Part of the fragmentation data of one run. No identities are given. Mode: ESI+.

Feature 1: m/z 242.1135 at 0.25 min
strong (>30%): 95.0610 138.1027 182.0926 196.1082 242.1137
medium (5-30%): 83.0611 109.0642 110.0716 111.0557 136.0871

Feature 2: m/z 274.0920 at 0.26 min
strong (>30%): 84.0451 97.0290 130.0501 238.0710 256.0816
medium (5-30%): 81.0341 109.0289 114.0553 142.0501 154.0499 164.0706 192.0656 226.0712 274.0922

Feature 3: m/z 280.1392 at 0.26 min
strong (>30%): 244.1182 262.1286
medium (5-30%): 72.0815 84.0814 118.0866 130.0865 198.1127 216.1230 234.1334
weak (<5%): 87.0321 97.0291 127.0391

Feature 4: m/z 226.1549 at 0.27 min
strong (>30%): 125.0712 209.1286 226.1551
medium (5-30%): 70.0659 84.0815 130.0500 154.0738 166.0976 181.1336
weak (<5%): 97.0290

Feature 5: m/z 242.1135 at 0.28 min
strong (>30%): 95.0609 138.1026 182.0926 196.1082 242.1138
medium (5-30%): 83.0610 110.0717 136.0870
weak (<5%): 68.0503 70.0659 109.0642 111.0558 129.1022

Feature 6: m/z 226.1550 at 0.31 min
strong (>30%): 125.0712 209.1285 226.1550
medium (5-30%): 70.0659 84.0814 154.0739
weak (<5%): 166.0976 181.1338

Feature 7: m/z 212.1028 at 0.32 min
strong (>30%): 125.0712 195.0767
medium (5-30%): 70.0659 153.0660 166.0980 195.1129 212.1045

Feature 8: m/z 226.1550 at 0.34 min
strong (>30%): 125.0712 209.1286 226.1551
medium (5-30%): 70.0659 84.0815 154.0738 181.1334

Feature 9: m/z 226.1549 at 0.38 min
strong (>30%): 125.0711 209.1285 226.1550
medium (5-30%): 70.0659 84.0814 154.0737
weak (<5%): 181.1335

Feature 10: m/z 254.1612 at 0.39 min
strong (>30%): 195.1130 254.1613
medium (5-30%): 70.0659 98.0606 125.0712 167.1181 194.1290
weak (<5%): 237.1349

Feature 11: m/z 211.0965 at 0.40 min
strong (>30%): 165.0911 175.0754 193.0860 211.0960
medium (5-30%): 91.0548 109.0652 119.0859 123.0807 131.0855 133.0649 147.0807 149.0599 151.0754 163.0754

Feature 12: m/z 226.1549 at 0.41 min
strong (>30%): 125.0712 209.1286 226.1551
medium (5-30%): 70.0659 84.0815 154.0739
weak (<5%): 181.1337

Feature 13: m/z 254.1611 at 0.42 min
strong (>30%): 195.1130 254.1613
medium (5-30%): 70.0659 98.0605 125.0711 167.1180 194.1288
weak (<5%): 237.1349

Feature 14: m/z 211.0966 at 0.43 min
strong (>30%): 151.0755 165.0911 175.0754 193.0860 211.0956
medium (5-30%): 91.0548 109.0652 119.0858 123.0807 133.0648 147.0805 149.0598 152.0706 163.0754

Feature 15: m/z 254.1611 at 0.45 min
strong (>30%): 195.1129 254.1612
medium (5-30%): 70.0659 98.0606 125.0712 167.1180 194.1288
weak (<5%): 237.1350

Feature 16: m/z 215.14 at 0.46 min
strong (>30%): 72.0816 116.0710
medium (5-30%): 55.0551 70.0659 215.1395

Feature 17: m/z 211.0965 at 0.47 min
strong (>30%): 165.0911 175.0754 193.0859 211.0955
medium (5-30%): 91.0549 95.0861 109.0652 123.0808 131.0858 147.0804 149.0598 151.0755 152.0707 163.0754

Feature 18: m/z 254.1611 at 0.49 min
strong (>30%): 195.1130 254.1612
medium (5-30%): 70.0659 98.0606 125.0712 167.1180 194.1288
weak (<5%): 237.1346

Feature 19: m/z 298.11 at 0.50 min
strong (>30%): 152.0568 166.0724 267.9993
medium (5-30%): 73.0476 91.0579 153.0406 226.0436 282.0510 284.0312
weak (<5%): 135.0302 167.0561 267.0001

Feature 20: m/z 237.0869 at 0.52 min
strong (>30%): 179.0452 237.0871
medium (5-30%): 78.0345 94.0657 118.0655 123.0556 136.0758 139.0182 146.0602 174.0551 177.0294 178.0373 192.0655 213.9227

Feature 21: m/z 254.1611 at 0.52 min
strong (>30%): 195.1129 254.1612
medium (5-30%): 70.0659 98.0606 125.0712 167.1179 194.1291
weak (<5%): 116.0709 237.1348

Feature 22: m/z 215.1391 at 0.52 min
strong (>30%): 72.0816 116.0710
medium (5-30%): 70.0659 215.1394
weak (<5%): 55.0551

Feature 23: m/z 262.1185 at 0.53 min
strong (>30%): 95.0609 174.1026 176.1183
medium (5-30%): 82.0658 94.0657 96.0813 108.0812 111.0558 190.1339 216.1132 220.1080 244.1078 262.1189
weak (<5%): 68.0502

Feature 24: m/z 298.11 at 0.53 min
strong (>30%): 152.0568 166.0724 267.9996
medium (5-30%): 73.0475 91.0580 153.0407 226.0444 266.9993 282.0515 284.0308
weak (<5%): 55.9352 135.0302 167.0565

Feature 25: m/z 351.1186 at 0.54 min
strong (>30%): 219.0765
medium (5-30%): 173.0710 201.0659 351.1196
weak (<5%): 267.1342

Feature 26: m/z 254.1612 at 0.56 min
strong (>30%): 195.1130 254.1613
medium (5-30%): 70.0660 98.0605 125.0712 167.1180 194.1290
weak (<5%): 95.0610 237.1358

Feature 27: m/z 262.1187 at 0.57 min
strong (>30%): 95.0609 174.1026 176.1183
medium (5-30%): 82.0658 94.0657 111.0557 216.1131 220.1080 244.1080 262.1185

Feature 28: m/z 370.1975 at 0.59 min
strong (>30%): 370.1977
medium (5-30%): 95.0610 138.1026 242.1133 266.1864 324.1917
weak (<5%): 69.0708 83.0612 111.0808 136.0871 196.1082 223.1449 248.1769 352.1869

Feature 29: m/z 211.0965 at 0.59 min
strong (>30%): 165.0911 175.0754 193.0860 211.0964
medium (5-30%): 91.0548 109.0653 119.0857 123.0807 131.0859 133.0651 147.0806 149.0599 151.0754 163.0753

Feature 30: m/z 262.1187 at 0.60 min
strong (>30%): 95.0609 174.1027 176.1183
medium (5-30%): 82.0658 94.0656 111.0558 216.1133 220.1081 244.1083 262.1187
weak (<5%): 132.0807

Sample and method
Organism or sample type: Nigrospora oryzae
MS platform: Q Exactive Plus
Preparation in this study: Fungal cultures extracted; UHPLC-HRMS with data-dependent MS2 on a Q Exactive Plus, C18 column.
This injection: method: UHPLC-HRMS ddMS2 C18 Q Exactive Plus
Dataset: environmental fungi dataset 01
